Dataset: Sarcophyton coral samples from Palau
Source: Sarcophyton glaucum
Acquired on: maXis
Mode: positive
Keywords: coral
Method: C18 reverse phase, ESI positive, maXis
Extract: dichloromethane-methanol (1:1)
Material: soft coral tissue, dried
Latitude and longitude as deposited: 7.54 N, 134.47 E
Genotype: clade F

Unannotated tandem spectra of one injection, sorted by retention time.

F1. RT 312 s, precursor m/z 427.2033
strong (>30%): 367.1795 427.2035
medium (5-30%): 368.1834

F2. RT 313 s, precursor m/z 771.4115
strong (>30%): 397.1920 399.2072 427.2048
medium (5-30%): 184.0501 327.2186 337.1695 364.2195 367.1805 369.1931 398.1964 400.2094 428.2052 451.2786
weak (<5%): 157.0765 368.1810 439.2038

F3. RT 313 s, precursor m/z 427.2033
strong (>30%): 367.1793 427.2030
medium (5-30%): 129.0758 368.1821
weak (<5%): 130.0586 385.1867

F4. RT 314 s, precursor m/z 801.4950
strong (>30%): 427.2036 485.2835 801.4946
medium (5-30%): 367.1794 399.2066 428.2058 467.2729 468.2808 486.2876 783.4801 799.4786
weak (<5%): 339.1850 483.2693 487.2943 784.4821

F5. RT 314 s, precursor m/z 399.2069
strong (>30%): 337.1657 399.2067
medium (5-30%): 119.0576 338.1723 339.1842 397.1902
weak (<5%): 79.0192 91.0244 107.0562 135.0547 145.0750 161.0707 163.0532 171.0948 175.0534 213.1077 341.1971 355.1766

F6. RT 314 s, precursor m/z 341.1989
strong (>30%): 341.1991
medium (5-30%): 105.0400 119.0592 145.0791 157.0775 159.0933 175.1278 339.1824
weak (<5%): 95.0531 117.0413 133.0733 137.0717 143.0575 147.0950 163.9542 183.0905 184.0979 231.1172

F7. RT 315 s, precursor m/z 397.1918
strong (>30%): 337.1673
medium (5-30%): 107.0556 117.0408 119.0573 135.0547 163.0526 338.1721 339.1750 397.1915
weak (<5%): 143.0623 145.0758

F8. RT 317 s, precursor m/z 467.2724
strong (>30%): 467.2720
medium (5-30%): 194.1078 319.2134
weak (<5%): 126.0377 195.1106 203.1212 262.1755 320.2177 339.1800 465.2560

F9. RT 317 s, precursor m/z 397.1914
strong (>30%): 337.1681 397.1915
medium (5-30%): 93.0388 119.0566 121.0750 133.0736 135.0552 147.0577 159.0934 163.0541 175.0529 242.1053 327.2183 329.1610 338.1737 339.1796 347.1792 357.1747

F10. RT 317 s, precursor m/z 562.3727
strong (>30%): 104.0772 562.3725
medium (5-30%): 132.0759 178.0858
weak (<5%): 105.0802

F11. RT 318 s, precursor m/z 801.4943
strong (>30%): 801.4946
medium (5-30%): 485.2840 486.2885
weak (<5%): 339.1829 467.2735 468.2782 483.2668 487.2923 783.4788 799.4794

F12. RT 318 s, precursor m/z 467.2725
strong (>30%): 467.2721
medium (5-30%): 194.1076 319.2136
weak (<5%): 126.0386 171.0177 195.1109 203.1208 262.1757 320.2163 465.2640

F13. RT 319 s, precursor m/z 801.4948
strong (>30%): 801.4945
medium (5-30%): 485.2839 486.2871
weak (<5%): 339.1834 467.2734 468.2758 483.2703 487.2924 783.4797 799.4783

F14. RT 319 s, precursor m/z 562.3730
strong (>30%): 104.0773 562.3737
medium (5-30%): 105.0799 132.0753 178.0872 251.1176
weak (<5%): 242.1083 409.2271

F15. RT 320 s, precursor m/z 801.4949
strong (>30%): 485.2840 801.4954
medium (5-30%): 486.2871
weak (<5%): 339.1828 483.2665 487.2927 783.4830 799.4750

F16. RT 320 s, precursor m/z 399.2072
strong (>30%): 399.2069
medium (5-30%): 339.1834 397.1912
weak (<5%): 337.1680 340.1867

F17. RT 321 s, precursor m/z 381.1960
strong (>30%): 381.1957
medium (5-30%): 107.0553 109.0712 121.0734 131.0603 133.0741 143.0605 145.0750 146.0806 147.0922 157.0770 159.0936 160.0995 175.0555 183.0946 253.1807 254.1821 339.1816

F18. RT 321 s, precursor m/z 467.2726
strong (>30%): 399.2063 467.2728
medium (5-30%): 194.1066 317.1985 319.2133 339.1856 397.1917 400.2089 465.2570
weak (<5%): 137.0354 143.0917 169.0778 192.0919 245.1419 320.2176 365.2035 393.1938 401.2155

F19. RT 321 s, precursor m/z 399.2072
strong (>30%): 399.2072
medium (5-30%): 339.1833 340.1874
weak (<5%): 121.0741 397.1909

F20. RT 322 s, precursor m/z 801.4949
strong (>30%): 801.4954
medium (5-30%): 485.2841 486.2882
weak (<5%): 339.1836 487.2906 783.4877

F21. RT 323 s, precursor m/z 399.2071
strong (>30%): 399.2069
medium (5-30%): 339.1827
weak (<5%): 340.1866

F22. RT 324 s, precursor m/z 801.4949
strong (>30%): 801.4949
medium (5-30%): 485.2841 486.2877
weak (<5%): 339.1833 468.2803 487.2908 783.4859 784.4876

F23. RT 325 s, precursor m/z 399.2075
strong (>30%): 399.2072
medium (5-30%): 339.1831
weak (<5%): 121.0737 242.1095 340.1886

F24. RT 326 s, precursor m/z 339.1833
strong (>30%): 339.1825
weak (<5%): 93.0342 107.0561 109.0327 129.0411 135.0545 143.0641 157.0844 161.1077 171.0181 185.1134 189.0361 196.1035 221.0853 227.0370 288.0606 311.1852 337.1711

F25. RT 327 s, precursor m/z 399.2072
strong (>30%): 399.2071
medium (5-30%): 339.1831
weak (<5%): 109.0717 121.0710 157.0793 340.1840 341.1856

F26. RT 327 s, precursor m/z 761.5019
strong (>30%): 153.1032 175.0542 399.2097 415.2209 433.2316 451.2427 689.4575 707.4711 708.4691 725.4800
medium (5-30%): 135.0910 215.0885 259.1541 423.2841 434.2330 449.3024 690.4623 726.4850

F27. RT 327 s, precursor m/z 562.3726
strong (>30%): 104.0769 562.3725
medium (5-30%): 132.0755
weak (<5%): 105.0814 242.1093 251.1151 400.2162 409.2247

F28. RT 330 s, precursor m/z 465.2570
strong (>30%): 393.1947 465.2570
medium (5-30%): 245.1354 317.1977 365.1997 394.1997 419.2458
weak (<5%): 120.9390 192.0936 217.1382 318.1989 319.2084 366.2039 395.1985 420.2480 463.2769

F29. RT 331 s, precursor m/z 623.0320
strong (>30%): 477.9858 540.0041 558.0156 623.0330
medium (5-30%): 331.9430 351.9511 393.9641 413.9707 415.9652 455.9834 457.9778 475.9913 541.0072
weak (<5%): 269.9240 289.9307 353.9487 395.9598 478.9852

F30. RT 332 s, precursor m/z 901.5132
strong (>30%): 901.5135
medium (5-30%): 525.2847 585.3022 586.3057 841.4914
weak (<5%): 184.0527 483.2796 526.2822 541.2693 543.2872 587.3232 781.4587 842.4932 843.4827 883.5118 884.5074 899.5018

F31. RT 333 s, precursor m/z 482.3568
strong (>30%): 104.0770 184.0525 482.3569
medium (5-30%): 86.0641 105.0803 124.9730 185.0575
weak (<5%): 166.0399

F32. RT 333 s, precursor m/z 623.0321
strong (>30%): 540.0045 623.0311
medium (5-30%): 331.9451 351.9521 393.9625 413.9711 415.9662 455.9834 457.9785 475.9892 477.9854 541.0072 558.0148
weak (<5%): 289.9317 353.9460 373.9584

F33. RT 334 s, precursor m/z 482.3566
strong (>30%): 104.0769 184.0528 482.3565
medium (5-30%): 86.0638 105.0803 124.9729 166.0400 185.0558

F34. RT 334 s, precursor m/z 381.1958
strong (>30%): 321.1705 381.1960
medium (5-30%): 95.0557 119.0562 131.0583 133.0734 145.0754 157.0778 159.0920 173.1112 183.0963 185.1136 197.1122 322.1732 339.1820 340.1863 341.2000 342.1998

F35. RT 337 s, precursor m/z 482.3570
strong (>30%): 104.0771 184.0530 482.3563
medium (5-30%): 86.0638 105.0810 124.9728 185.0565 480.3413
weak (<5%): 166.0400 189.0823

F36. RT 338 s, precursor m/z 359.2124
strong (>30%): 105.0404 107.0556 119.0575 131.0591 133.0749 143.0599 145.0771 147.0926 157.0781 159.0935 169.0793 171.0953 173.1096 183.0967 185.1120 197.1123 211.1279 253.1795

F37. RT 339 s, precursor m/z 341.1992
strong (>30%): 339.1820 341.1987
medium (5-30%): 240.2549 282.2655 299.2930
weak (<5%): 91.0225 107.0564 121.0738 157.0773 159.0910 163.9556 185.1116 300.2978

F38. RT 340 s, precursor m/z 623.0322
strong (>30%): 540.0035 623.0315
medium (5-30%): 331.9443 351.9516 393.9621 413.9700 415.9662 455.9835 457.9782 475.9908 477.9853 541.0057 558.0141
weak (<5%): 289.9299 290.9134 353.9466 478.9857

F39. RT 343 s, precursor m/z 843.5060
strong (>30%): 843.5055
medium (5-30%): 527.2962 528.2988
weak (<5%): 339.1823 467.2734 485.3342 529.3008 783.4877 784.4879 825.4968 841.4840

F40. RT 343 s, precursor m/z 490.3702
strong (>30%): 104.0769 490.3697
medium (5-30%): 132.0760
weak (<5%): 105.0814 313.2605

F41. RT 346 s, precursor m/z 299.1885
strong (>30%): 105.0401 107.0565 119.0571 131.0597 133.0748 143.0605 145.0770 155.0615 157.0778 159.0940 169.0786 171.0952 183.0963 185.1118 197.1124 211.1286 253.1799 299.1891

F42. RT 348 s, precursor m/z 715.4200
strong (>30%): 357.1949 715.4199
medium (5-30%): 355.1777 358.1984 381.1967 399.2058 655.3987 671.3597
weak (<5%): 359.2047 713.4058

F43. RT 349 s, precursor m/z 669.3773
strong (>30%): 353.1632 669.3773
medium (5-30%): 339.1831 354.1667
weak (<5%): 340.1866

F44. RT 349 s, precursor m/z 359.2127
strong (>30%): 105.0401 119.0574 131.0590 133.0748 143.0609 145.0771 147.0925 155.0615 157.0777 159.0938 169.0789 171.0943 183.0959 185.1110 197.1130 211.1294 243.1225 253.1802

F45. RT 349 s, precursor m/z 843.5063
strong (>30%): 527.2959 843.5049
medium (5-30%): 528.3001
weak (<5%): 339.1832 467.2741 509.2854 510.2918 511.2989 529.3022 783.4799 825.4971 826.4995 841.4938

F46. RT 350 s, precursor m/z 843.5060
strong (>30%): 843.5057
medium (5-30%): 527.2957 528.2984
weak (<5%): 339.1837 467.2721 509.2847 510.2895 529.3036 783.4848 825.4955 826.4993 841.4895

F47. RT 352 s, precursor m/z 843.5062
strong (>30%): 843.5060
medium (5-30%): 527.2963 528.2997
weak (<5%): 339.1830 467.2726 529.3013 783.4828 825.4963

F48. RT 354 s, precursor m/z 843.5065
strong (>30%): 843.5059
medium (5-30%): 527.2959 528.2994
weak (<5%): 339.1836 467.2749 529.3029 783.4817 825.4991

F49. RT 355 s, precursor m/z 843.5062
strong (>30%): 843.5062
medium (5-30%): 527.2961 528.2993
weak (<5%): 339.1828 467.2727 529.3029 783.4861 825.4948

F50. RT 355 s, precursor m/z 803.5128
strong (>30%): 135.0910 175.0539 217.1774 259.1550 433.2317 451.2427 707.4680
medium (5-30%): 133.0749 147.0925 149.1086 161.1101 175.1259 177.0697 241.1428 415.2220 431.2886 689.4581 708.4731

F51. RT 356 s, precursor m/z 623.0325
strong (>30%): 477.9855 540.0027 623.0322
medium (5-30%): 289.9320 331.9440 351.9505 393.9639 413.9730 415.9652 455.9836 475.9904 541.0077 558.0150
weak (<5%): 290.9159 395.9614 457.9771

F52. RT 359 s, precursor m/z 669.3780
strong (>30%): 353.1634 669.3771
medium (5-30%): 339.1842 340.1889 354.1657 355.1779
weak (<5%): 365.1801 517.1860

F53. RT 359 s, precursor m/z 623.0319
strong (>30%): 477.9860 540.0044 623.0319
medium (5-30%): 289.9311 331.9424 351.9505 393.9643 413.9697 415.9667 455.9822 457.9801 475.9899 541.0096 558.0143
weak (<5%): 269.9239 395.9595

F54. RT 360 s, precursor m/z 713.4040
strong (>30%): 397.1914 713.4039
medium (5-30%): 339.1828 398.1947

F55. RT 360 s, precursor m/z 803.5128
strong (>30%): 135.0910 175.0536 259.1544 433.2319 451.2422 707.4711
medium (5-30%): 107.0562 121.0735 133.0750 147.0925 149.1081 177.0696 217.1773 415.2205 431.2897 434.2356 689.4569 708.4714

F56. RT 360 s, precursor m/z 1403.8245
strong (>30%): 713.4044 714.4080
medium (5-30%): 397.1916 715.4113

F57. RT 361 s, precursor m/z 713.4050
strong (>30%): 397.1915 713.4045
medium (5-30%): 339.1834 398.1948

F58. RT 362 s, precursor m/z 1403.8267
strong (>30%): 713.4074 714.4059
medium (5-30%): 259.1580 397.1898 669.3807 672.4079 715.4115 783.5069 843.5073 844.5039
weak (<5%): 419.6773 671.3713

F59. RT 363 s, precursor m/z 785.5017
strong (>30%): 783.4844
medium (5-30%): 135.0903 153.1038 159.0938 175.0536 175.1266 213.0730 217.1764 259.1540 467.2731 468.2717 485.2838 503.2760 689.4560 707.4702 708.4729 782.4689 785.4948

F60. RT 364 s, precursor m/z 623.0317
strong (>30%): 540.0042 623.0311
medium (5-30%): 331.9438 351.9504 393.9628 413.9688 415.9655 455.9834 475.9892 477.9854 541.0055 558.0150
weak (<5%): 289.9320 291.9259 329.9472 353.9465 457.9772 478.9813

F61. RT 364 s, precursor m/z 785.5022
strong (>30%): 467.2727 783.4838
medium (5-30%): 107.0567 109.0717 135.0912 153.1035 175.0541 259.1528 339.1819 468.2740 485.2815 503.2764 707.4694 782.4693 785.4951
weak (<5%): 147.0921 689.4572 708.4683

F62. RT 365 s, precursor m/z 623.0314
strong (>30%): 540.0046 623.0314
medium (5-30%): 331.9439 393.9626 413.9706 415.9652 455.9821 475.9908 477.9860 541.0088 558.0166
weak (<5%): 287.9357 289.9297 329.9476 351.9509 353.9464 457.9775

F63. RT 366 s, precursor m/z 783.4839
strong (>30%): 467.2728 468.2770 783.4834
medium (5-30%): 469.2802
weak (<5%): 339.1836 781.4681

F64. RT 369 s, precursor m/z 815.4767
strong (>30%): 485.2838 486.2886
medium (5-30%): 262.1721 349.2257 353.1976 407.2094 407.7104 416.2160 416.7186 467.2703 468.2729 487.2912 797.4553 813.4867

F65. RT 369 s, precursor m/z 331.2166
strong (>30%): 145.0767 159.0937 197.1133 253.1805 271.1917
medium (5-30%): 131.0588 133.0754 143.0603 147.0925 157.0780 169.0794 171.0950 183.0959 185.1116 199.1285 211.1308 254.1843 272.1958

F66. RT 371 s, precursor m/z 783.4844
strong (>30%): 783.4839
medium (5-30%): 467.2727 468.2759
weak (<5%): 339.1835 465.2563 469.2797 781.4693

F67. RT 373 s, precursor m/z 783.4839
strong (>30%): 467.2733 783.4836
medium (5-30%): 468.2765
weak (<5%): 339.1837 465.2561 469.2816 713.4056 781.4673

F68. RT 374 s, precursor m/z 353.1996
strong (>30%): 353.1990
weak (<5%): 105.0406 119.0575 121.0756 123.0563 124.0548 143.0589 145.0732 148.0637 155.0616 159.0930 171.0151 180.1240 193.0625 194.0770 203.0826 204.0876 294.2029

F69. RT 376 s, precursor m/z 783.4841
strong (>30%): 781.4683 783.4833
medium (5-30%): 465.2570 466.2603 467.2728 468.2763
weak (<5%): 339.1829

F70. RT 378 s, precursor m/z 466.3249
strong (>30%): 294.3033
medium (5-30%): 154.9866 295.3069 312.3152 313.3185 392.2851 448.3144 466.3260

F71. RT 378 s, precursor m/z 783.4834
strong (>30%): 467.2730 781.4684 783.4841
medium (5-30%): 465.2571 466.2618 468.2771
weak (<5%): 294.3040 319.2113 339.1828 466.3232 469.2823 713.4068

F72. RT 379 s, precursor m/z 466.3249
strong (>30%): 294.3034
medium (5-30%): 154.9864 295.3063 312.3149 313.3190 466.3237
weak (<5%): 392.2858 448.3128

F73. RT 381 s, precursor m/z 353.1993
strong (>30%): 353.1998
medium (5-30%): 315.1533
weak (<5%): 95.0549 104.0756 109.0756 145.0790 163.0519 165.0710 181.0629 184.0533 230.1240 248.8649 251.1084 287.0826 317.2001 323.1648 333.1603 344.1712

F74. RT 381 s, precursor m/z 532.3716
strong (>30%): 473.2965
medium (5-30%): 104.0768 146.9568 474.2996 532.3732
weak (<5%): 475.3021
